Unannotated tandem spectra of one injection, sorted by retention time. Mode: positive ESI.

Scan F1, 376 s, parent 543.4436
ions <- data.frame(mass_to_charge = c(85.1036, 90.0574, 91.0604, 95.0880, 109.1036, 183.1774, 184.1814, 254.2152, 272.2261, 273.2294, 274.2319),
  I = c(2, 94, 4, 4, 4, 15, 2, 2, 100, 18, 2))

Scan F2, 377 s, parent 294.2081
ions <- data.frame(mass_to_charge = c(109.9935, 112.0394, 142.9933, 223.1365, 224.1458, 241.1494, 266.1848, 267.1841, 276.1994, 284.1967, 285.1975, 294.2081),
  I = c(3, 34, 4, 3, 3, 4, 7, 4, 2, 13, 6, 100))

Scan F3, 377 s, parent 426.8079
ions <- data.frame(mass_to_charge = c(90.0573, 223.1398, 241.1519, 259.1623, 266.1827, 267.1878, 272.2240, 284.1935, 285.1981, 302.2043, 303.2070, 310.1727, 311.1788, 320.2164, 328.1832, 329.1859, 346.1956, 399.2212),
  I = c(37, 11, 18, 19, 56, 11, 14, 87, 15, 81, 14, 60, 16, 12, 100, 18, 30, 8))

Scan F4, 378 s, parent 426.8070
ions <- data.frame(mass_to_charge = c(90.0571, 223.1397, 241.1511, 259.1607, 261.1778, 266.1830, 272.2266, 284.1938, 285.1961, 302.2047, 303.2059, 310.1727, 311.1739, 320.2146, 328.1834, 329.1871, 346.1946, 399.2197),
  I = c(51, 9, 19, 16, 9, 54, 13, 88, 14, 79, 11, 65, 8, 17, 100, 18, 20, 12))

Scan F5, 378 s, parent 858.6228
ions <- data.frame(mass_to_charge = c(316.1897, 317.1929, 318.1953, 757.4769, 758.4818),
  I = c(100, 16, 2, 2, 6))

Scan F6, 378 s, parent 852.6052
ions <- data.frame(mass_to_charge = c(133.0876, 277.2207, 310.1725, 311.1300, 316.1897, 328.1832, 346.1938, 399.2213, 537.4012, 581.3887, 582.3925, 583.3939, 599.3994, 752.5220, 753.5275, 757.4771, 758.4816, 759.4830),
  I = c(3, 3, 9, 20, 100, 18, 5, 8, 5, 82, 27, 5, 4, 13, 7, 86, 36, 6))

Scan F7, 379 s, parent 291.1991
ions <- data.frame(mass_to_charge = c(112.0395, 128.0036, 142.9924, 164.0249, 223.1390, 224.1481, 235.0634, 241.1504, 243.1695, 259.1597, 260.1690, 261.1738, 264.1682, 266.1811, 267.1882, 277.1730, 284.1932, 285.1940),
  I = c(15, 8, 10, 8, 20, 7, 8, 22, 10, 51, 8, 7, 10, 62, 10, 8, 100, 15))

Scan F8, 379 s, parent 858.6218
ions <- data.frame(mass_to_charge = c(316.1889, 317.1922, 757.4751, 758.4794),
  I = c(100, 16, 2, 6))

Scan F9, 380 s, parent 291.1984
ions <- data.frame(mass_to_charge = c(90.0558, 95.0882, 97.9924, 128.0043, 223.1395, 225.1510, 235.0633, 239.1330, 241.1492, 242.1525, 243.1651, 254.2113, 259.1594, 266.1807, 277.1725, 282.1778, 284.1921, 285.1997),
  I = c(6, 7, 6, 10, 14, 8, 9, 7, 15, 5, 5, 14, 26, 35, 8, 9, 100, 10))

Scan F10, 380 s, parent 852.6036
ions <- data.frame(mass_to_charge = c(272.2246, 310.1703, 311.1289, 312.1349, 316.1890, 328.1830, 346.1925, 399.2198, 537.3993, 581.3884, 582.3932, 583.3903, 599.3976, 752.5197, 753.5222, 757.4750, 758.4785, 759.4839),
  I = c(3, 7, 27, 4, 88, 14, 5, 5, 5, 65, 24, 5, 3, 12, 5, 100, 37, 8))

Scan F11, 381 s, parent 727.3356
ions <- data.frame(mass_to_charge = c(89.0615, 133.0870, 177.1143, 209.1191, 277.2205, 294.2061, 313.2753, 316.1884, 454.2994, 455.3154, 459.3511, 460.3501, 607.3873, 625.3978, 626.3983, 627.4050, 727.3350),
  I = c(1, 1, 1, 1, 1, 2, 3, 1, 1, 2, 2, 1, 1, 2, 1, 2, 100))

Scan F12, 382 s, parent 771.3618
ions <- data.frame(mass_to_charge = c(133.0883, 177.1127, 277.2168, 313.2768, 501.3129, 651.4076, 669.4212, 670.4255, 671.4311, 771.3605),
  I = c(1, 1, 1, 1, 1, 1, 1, 3, 3, 100))

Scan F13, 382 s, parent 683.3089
ions <- data.frame(mass_to_charge = c(124.9885, 133.0884, 177.1098, 233.1941, 254.2237, 277.2174, 288.0340, 294.2047, 316.1874, 563.3699, 581.3732, 603.3533, 603.4094, 632.3781, 632.8848, 633.3928, 643.3646, 683.3083),
  I = c(1, 2, 1, 2, 1, 3, 1, 1, 3, 1, 1, 1, 1, 3, 2, 2, 1, 100))

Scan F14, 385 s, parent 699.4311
ions <- data.frame(mass_to_charge = c(697.4154, 699.4310),
  I = c(1, 100))

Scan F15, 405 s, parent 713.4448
ions <- data.frame(mass_to_charge = c(710.4984, 713.4443),
  I = c(1, 100))

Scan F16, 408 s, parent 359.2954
ions <- data.frame(mass_to_charge = c(81.0710, 93.0720, 95.0870, 107.0853, 109.1012, 121.1018, 133.1011, 135.1172, 147.1181, 149.1337, 163.1484, 177.1640, 187.1509, 189.1643, 195.1380, 203.1806, 275.1544, 359.2929),
  I = c(21, 19, 33, 30, 33, 58, 29, 86, 35, 100, 32, 26, 22, 33, 21, 22, 20, 73))

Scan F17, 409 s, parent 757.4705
ions <- data.frame(mass_to_charge = c(133.0874, 277.2201, 359.2958, 755.4653, 757.4709),
  I = c(1, 1, 1, 1, 100))

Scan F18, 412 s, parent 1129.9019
ions <- data.frame(mass_to_charge = c(149.1336, 163.1496, 169.1234, 177.1644, 195.1393, 209.1548, 223.1703, 245.2272, 249.1867, 263.2017, 323.2741, 341.2852, 342.2873, 359.2955, 360.2989, 361.3027),
  I = c(3, 3, 3, 2, 3, 2, 3, 2, 3, 3, 5, 14, 4, 100, 24, 4))

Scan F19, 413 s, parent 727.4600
ions <- data.frame(mass_to_charge = c(133.0882, 727.4604),
  I = c(1, 100))

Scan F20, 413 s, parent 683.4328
ions <- data.frame(mass_to_charge = c(683.4342),
  I = c(100))

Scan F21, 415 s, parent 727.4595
ions <- data.frame(mass_to_charge = c(292.2375, 724.4319, 727.4600),
  I = c(1, 1, 100))

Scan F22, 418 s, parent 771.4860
ions <- data.frame(mass_to_charge = c(247.2041, 397.2717, 398.2770, 771.4860),
  I = c(1, 9, 2, 100))

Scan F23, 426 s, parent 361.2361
ions <- data.frame(mass_to_charge = c(249.1098, 361.2353),
  I = c(5, 100))

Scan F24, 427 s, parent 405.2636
ions <- data.frame(mass_to_charge = c(293.1379, 345.2365, 367.3377, 385.3540, 405.2610),
  I = c(4, 13, 3, 4, 100))

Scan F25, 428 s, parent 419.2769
ions <- data.frame(mass_to_charge = c(137.0618, 138.0621, 165.0909, 177.0900, 293.1428, 339.2224, 357.2343, 375.2396, 419.2766),
  I = c(41, 4, 4, 4, 3, 3, 4, 4, 100))

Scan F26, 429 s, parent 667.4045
ions <- data.frame(mass_to_charge = c(133.0868, 165.0948, 233.1898, 277.2129, 322.2477, 647.4194, 664.4440, 665.4299, 667.4023),
  I = c(5, 2, 4, 3, 2, 2, 4, 4, 100))

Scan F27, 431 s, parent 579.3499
ions <- data.frame(mass_to_charge = c(121.0626, 133.0863, 233.1920, 277.2181, 447.2533, 560.3968, 576.3689, 576.4041, 577.3553, 579.3502),
  I = c(1, 2, 2, 4, 1, 1, 1, 1, 1, 100))

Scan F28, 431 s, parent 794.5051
ions <- data.frame(mass_to_charge = c(87.0461, 133.0857, 177.1160, 233.1906, 234.1946, 277.2172, 278.2226, 648.4326, 649.4395, 669.4155, 670.4191, 713.4374, 791.4290, 792.4291, 792.4885, 794.5031),
  I = c(1, 2, 1, 2, 1, 1, 1, 1, 2, 1, 1, 1, 5, 2, 1, 100))

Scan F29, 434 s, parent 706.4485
ions <- data.frame(mass_to_charge = c(89.0591, 277.2149, 321.2415, 343.2258, 344.2224, 405.1944, 581.3666, 582.3796, 644.0073, 703.3679, 704.3757, 706.4486),
  I = c(1, 1, 1, 1, 1, 1, 6, 1, 1, 7, 4, 100))

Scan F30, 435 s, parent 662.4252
ions <- data.frame(mass_to_charge = c(133.0861, 177.1124, 277.2161, 343.2220, 537.3411, 538.3402, 539.3430, 629.8993, 659.3422, 660.3498, 662.4245),
  I = c(1, 1, 2, 6, 9, 2, 1, 1, 5, 3, 100))

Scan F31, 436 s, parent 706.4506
ions <- data.frame(mass_to_charge = c(89.0625, 130.0338, 133.0852, 233.1883, 343.2204, 561.3867, 581.3654, 703.3705, 704.2693, 704.3787, 704.4338, 706.4519),
  I = c(1, 2, 2, 3, 3, 1, 5, 13, 1, 5, 1, 100))

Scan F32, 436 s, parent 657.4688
ions <- data.frame(mass_to_charge = c(121.0664, 126.0918, 133.0873, 149.0985, 165.0939, 177.1131, 191.1082, 233.1925, 234.2012, 277.2186, 278.2189, 343.2222, 403.2312, 404.2354, 515.3602, 537.3420, 654.4257, 655.4314),
  I = c(9, 15, 29, 9, 21, 45, 12, 14, 10, 35, 12, 11, 39, 8, 60, 30, 100, 32))

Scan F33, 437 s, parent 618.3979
ions <- data.frame(mass_to_charge = c(289.9456, 321.2411, 331.9546, 349.9636, 351.9605, 393.9722, 413.9785, 415.9732, 455.9874, 475.9961, 477.9905, 493.3148, 494.3170, 540.0076, 541.0114, 558.0186, 615.3140, 618.3977),
  I = c(5, 5, 6, 3, 5, 13, 8, 8, 10, 11, 19, 21, 4, 49, 4, 17, 5, 100))

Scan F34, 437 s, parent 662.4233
ions <- data.frame(mass_to_charge = c(174.0570, 233.1914, 259.2061, 277.2194, 343.2207, 537.3375, 659.3452, 660.3427, 662.4247),
  I = c(1, 4, 2, 2, 3, 8, 12, 2, 100))

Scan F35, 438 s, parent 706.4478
ions <- data.frame(mass_to_charge = c(86.0070, 121.0649, 130.0333, 133.0862, 165.0945, 174.0586, 177.1263, 218.0828, 233.1910, 259.2071, 262.1145, 277.2168, 321.2467, 525.3016, 581.3611, 703.3702, 704.3766, 706.4477),
  I = c(11, 3, 12, 7, 4, 17, 4, 7, 13, 5, 8, 18, 3, 3, 5, 8, 6, 100))

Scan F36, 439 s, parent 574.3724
ions <- data.frame(mass_to_charge = c(133.0865, 233.1956, 297.1666, 321.2436, 447.2638, 449.2268, 449.2893, 450.2889, 451.2960, 571.2892, 572.2884, 572.3505, 574.3719),
  I = c(3, 1, 1, 1, 2, 1, 42, 8, 2, 8, 3, 3, 100))

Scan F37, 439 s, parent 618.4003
ions <- data.frame(mass_to_charge = c(329.9591, 331.9529, 351.9627, 353.9571, 393.9695, 413.9797, 415.9747, 455.9874, 457.9861, 475.9930, 477.9896, 493.3135, 494.3215, 540.0055, 541.0111, 558.0172, 615.3188, 618.3983),
  I = c(7, 11, 7, 5, 21, 14, 16, 21, 10, 19, 50, 14, 6, 100, 6, 34, 9, 96))

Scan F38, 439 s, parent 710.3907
ions <- data.frame(mass_to_charge = c(131.0719, 133.0902, 209.1179, 233.1899, 277.2180, 344.0446, 448.1268, 706.4396, 707.4565, 708.4659, 710.3916),
  I = c(3, 4, 3, 3, 5, 4, 7, 5, 24, 9, 100))

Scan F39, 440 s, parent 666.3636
ions <- data.frame(mass_to_charge = c(130.0337, 133.0871, 147.0803, 165.0951, 277.2166, 343.2223, 607.3850, 662.4321, 663.4241, 664.4215, 666.3652),
  I = c(1, 2, 1, 1, 1, 3, 2, 1, 18, 3, 100))

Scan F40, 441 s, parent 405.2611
ions <- data.frame(mass_to_charge = c(129.0179, 139.0033, 185.0809, 403.2451, 405.2606),
  I = c(11, 5, 7, 15, 100))

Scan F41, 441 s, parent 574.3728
ions <- data.frame(mass_to_charge = c(133.0842, 147.0797, 209.1161, 218.0826, 233.1895, 265.0466, 277.2136, 449.2910, 450.2950, 559.3816, 571.2905, 572.3004, 572.3466, 574.3726),
  I = c(4, 5, 4, 5, 7, 4, 8, 32, 11, 4, 14, 10, 5, 100))

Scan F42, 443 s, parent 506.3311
ions <- data.frame(mass_to_charge = c(124.0770, 128.9554, 165.0893, 208.0400, 271.1558, 488.3203, 489.3232, 490.3222),
  I = c(4, 4, 3, 14, 4, 100, 34, 8))

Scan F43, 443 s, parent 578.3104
ions <- data.frame(mass_to_charge = c(121.0659, 133.0864, 165.0929, 233.1911, 234.1982, 265.0453, 277.2160, 519.3297, 520.3339, 575.3790, 576.3738, 578.3133),
  I = c(1, 4, 2, 2, 1, 1, 4, 4, 2, 7, 1, 100))

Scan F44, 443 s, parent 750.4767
ions <- data.frame(mass_to_charge = c(86.0974, 129.0521, 605.3948, 750.4766),
  I = c(3, 5, 4, 100))

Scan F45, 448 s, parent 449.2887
ions <- data.frame(mass_to_charge = c(331.2210, 344.0521, 362.0599, 364.0554, 430.1202, 430.2430, 431.1259, 432.1230, 446.2325, 447.2313, 447.3087, 449.2864),
  I = c(4, 17, 14, 5, 11, 13, 4, 6, 11, 7, 12, 100))

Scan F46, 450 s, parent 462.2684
ions <- data.frame(mass_to_charge = c(183.0508, 208.0437, 209.0213, 209.0509, 210.0354, 405.2564, 416.2662, 444.2556, 445.2617, 446.2603, 462.2664),
  I = c(3, 28, 4, 7, 3, 3, 3, 68, 26, 4, 100))

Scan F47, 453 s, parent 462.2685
ions <- data.frame(mass_to_charge = c(95.0863, 196.0427, 208.0424, 209.0496, 444.2573, 445.2582, 446.2565, 462.2657),
  I = c(4, 4, 38, 10, 66, 18, 5, 100))

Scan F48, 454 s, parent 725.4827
ions <- data.frame(mass_to_charge = c(202.0809, 725.4800),
  I = c(2, 100))

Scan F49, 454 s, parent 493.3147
ions <- data.frame(mass_to_charge = c(80.9484, 303.1796, 474.2984, 491.2609, 491.3331, 493.3135),
  I = c(5, 5, 10, 6, 61, 100))

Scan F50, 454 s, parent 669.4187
ions <- data.frame(mass_to_charge = c(667.4421, 669.4183),
  I = c(21, 100))

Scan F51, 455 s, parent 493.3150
ions <- data.frame(mass_to_charge = c(491.3374, 493.3141),
  I = c(38, 100))

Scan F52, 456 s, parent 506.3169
ions <- data.frame(mass_to_charge = c(121.0659, 127.0378, 156.0779, 186.0878, 199.0959, 215.0951, 448.2688, 449.2929, 504.3270, 506.3172),
  I = c(9, 22, 11, 11, 6, 13, 9, 14, 15, 100))

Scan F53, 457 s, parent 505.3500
ions <- data.frame(mass_to_charge = c(83.0105, 98.0375, 111.0431, 127.0358, 156.0785, 166.0929, 171.0653, 186.0820, 188.0688, 199.0949, 215.0861, 218.0712, 419.2326, 449.2840, 488.3167, 503.3035, 505.3493),
  I = c(2, 1, 6, 6, 7, 1, 2, 2, 3, 6, 3, 1, 2, 6, 1, 2, 100))

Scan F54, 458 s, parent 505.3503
ions <- data.frame(mass_to_charge = c(95.0461, 111.0427, 127.0384, 155.0689, 156.0770, 171.0627, 186.0898, 188.0634, 199.0936, 215.0863, 218.0789, 243.1171, 375.1725, 419.2396, 449.2816, 451.3031, 505.3493),
  I = c(2, 5, 6, 2, 11, 6, 1, 4, 5, 2, 2, 4, 2, 2, 3, 1, 100))

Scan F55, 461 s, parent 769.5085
ions <- data.frame(mass_to_charge = c(133.0862, 194.1181, 766.5574, 769.5070),
  I = c(1, 1, 1, 100))

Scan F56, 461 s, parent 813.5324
ions <- data.frame(mass_to_charge = c(133.0878, 177.1143, 184.0726, 680.4358, 809.5689, 810.5653, 811.5729, 813.5330),
  I = c(1, 1, 1, 1, 1, 2, 1, 100))

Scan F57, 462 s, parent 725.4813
ions <- data.frame(mass_to_charge = c(725.4811),
  I = c(100))

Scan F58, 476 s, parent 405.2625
ions <- data.frame(mass_to_charge = c(293.1371, 319.2001, 337.2054, 338.2071, 405.2625),
  I = c(6, 4, 12, 5, 100))

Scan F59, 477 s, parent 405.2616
ions <- data.frame(mass_to_charge = c(293.1367, 319.1994, 337.2046, 338.2091, 405.2606),
  I = c(5, 4, 12, 4, 100))

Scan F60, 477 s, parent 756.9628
ions <- data.frame(mass_to_charge = c(128.9532, 133.0874, 325.2126, 554.3335, 712.9338, 713.4418, 756.9640),
  I = c(5, 6, 11, 5, 9, 7, 100))

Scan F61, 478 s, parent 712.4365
ions <- data.frame(mass_to_charge = c(133.0870, 325.2116, 613.3368, 709.5079, 712.4358),
  I = c(6, 4, 2, 3, 100))

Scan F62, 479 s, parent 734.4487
ions <- data.frame(mass_to_charge = c(133.0846, 162.0247, 179.0473, 277.2172, 308.0969, 690.4244, 690.9367, 691.4254, 731.4513, 734.4510),
  I = c(4, 4, 4, 4, 13, 21, 8, 6, 5, 100))

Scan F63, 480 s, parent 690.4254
ions <- data.frame(mass_to_charge = c(89.0607, 133.0864, 177.1114, 188.1048, 287.1443, 325.2124, 690.4235),
  I = c(2, 4, 2, 1, 1, 6, 100))

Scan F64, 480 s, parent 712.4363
ions <- data.frame(mass_to_charge = c(133.0875, 325.2135, 668.4011, 668.9246, 669.4191, 712.4377),
  I = c(8, 4, 4, 3, 3, 100))

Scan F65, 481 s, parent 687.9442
ions <- data.frame(mass_to_charge = c(177.1098, 325.2121, 646.9031),
  I = c(73, 100, 53))

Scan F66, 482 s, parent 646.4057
ions <- data.frame(mass_to_charge = c(90.9789, 133.0898, 177.1163, 239.1142, 325.2173, 643.4641, 646.4012),
  I = c(3, 3, 2, 2, 2, 2, 100))

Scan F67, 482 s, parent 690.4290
ions <- data.frame(mass_to_charge = c(133.0875, 177.1176, 325.2124, 646.9079, 647.4022, 690.4321),
  I = c(3, 3, 4, 5, 5, 100))

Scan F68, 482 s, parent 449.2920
ions <- data.frame(mass_to_charge = c(156.0784, 344.0496, 345.0572, 346.0505, 362.0650, 368.3581, 430.1250, 446.2739, 447.2713, 449.2925),
  I = c(5, 13, 5, 7, 16, 9, 8, 21, 13, 100))

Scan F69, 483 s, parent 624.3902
ions <- data.frame(mass_to_charge = c(393.9741, 413.9814, 455.9913, 475.9965, 477.9929, 540.0107, 558.0208, 622.0334, 624.3893),
  I = c(2, 2, 2, 2, 5, 11, 4, 100, 6))

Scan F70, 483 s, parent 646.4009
ions <- data.frame(mass_to_charge = c(89.0611, 133.0889, 643.3890, 643.8893, 644.0381, 646.4007),
  I = c(3, 2, 2, 2, 2, 100))

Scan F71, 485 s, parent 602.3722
ions <- data.frame(mass_to_charge = c(128.9537, 337.2045, 599.4861, 602.3718),
  I = c(2, 3, 2, 100))

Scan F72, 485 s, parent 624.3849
ions <- data.frame(mass_to_charge = c(393.9722, 455.9890, 475.9949, 477.9906, 540.0065, 558.0176, 622.0282, 624.3830),
  I = c(2, 2, 3, 4, 11, 4, 100, 4))

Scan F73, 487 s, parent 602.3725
ions <- data.frame(mass_to_charge = c(133.0873, 602.3714),
  I = c(7, 100))

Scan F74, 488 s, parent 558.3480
ions <- data.frame(mass_to_charge = c(185.9889, 216.9242, 277.2225, 558.3448),
  I = c(5, 5, 4, 100))

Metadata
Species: Homo sapiens
MS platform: maXis
Preparation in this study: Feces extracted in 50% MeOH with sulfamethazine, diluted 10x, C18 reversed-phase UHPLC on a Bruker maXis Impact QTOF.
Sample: treatment: with buffer; material: feces; method: C18 RP-UHPLC, Bruker maXis Impact; clinical group: HIV infection with opioid and methamphetamine addiction; extract: 50% methanol
Study: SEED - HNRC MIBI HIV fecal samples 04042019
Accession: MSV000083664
